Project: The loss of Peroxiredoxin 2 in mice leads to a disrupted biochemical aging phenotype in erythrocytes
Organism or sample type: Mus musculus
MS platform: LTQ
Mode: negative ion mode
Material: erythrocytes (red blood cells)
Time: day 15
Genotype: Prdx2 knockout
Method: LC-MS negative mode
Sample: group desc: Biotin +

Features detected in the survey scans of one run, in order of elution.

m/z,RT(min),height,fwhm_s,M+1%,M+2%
528.1,4.63,1.4e3,3,-,-
628.4,4.63,1.3e3,4,-,-
502.0,4.64,2.2e3,5,-,-
246.0,4.64,2.2e3,4,-,-
399.8,4.64,2.1e3,4,-,-
385.2,4.64,2.0e3,5,-,-
423.3,4.64,1.7e3,4,-,-
570.7,4.64,1.6e3,3,-,-
606.5,4.64,1.6e3,7,-,-
521.0,4.64,1.6e3,2,-,-
266.4,4.64,6.6e3,4,-,-
376.8,4.64,6.4e3,4,-,-
324.6,4.64,3.5e3,4,-,-
587.0,4.64,2.9e3,4,52,-
322.6,4.64,2.8e3,5,-,-
493.3,4.64,1.9e3,4,-,-
547.5,4.64,1.4e3,4,-,-
386.7,4.65,4.0e3,2,-,-
460.6,4.65,2.7e3,5,-,-
372.3,4.65,2.2e3,4,-,-
387.7,4.65,1.9e3,5,-,-
708.0,4.65,1.7e3,5,-,-
357.6,4.65,1.6e3,4,-,-
390.7,4.65,1.5e3,6,-,-
639.4,4.65,1.4e3,5,-,-
509.4,4.65,1.4e3,5,-,-
471.9,4.65,1.3e3,3,-,-
498.3,4.66,2.2e3,6,-,-
468.1,4.66,2.0e3,4,-,-
246.4,4.66,1.9e3,6,-,-
380.5,4.66,1.7e3,8,-,-
457.6,4.66,1.6e3,4,-,-
657.6,4.66,1.6e3,5,-,-
466.1,4.66,1.5e3,3,-,-
719.3,4.66,1.4e3,4,-,-
144.4,4.67,7.2e3,5,-,-
265.2,4.67,4.3e3,4,-,-
338.7,4.67,3.4e3,7,-,-
252.2,4.67,2.5e3,16,-,-
352.7,4.67,2.3e3,8,-,-
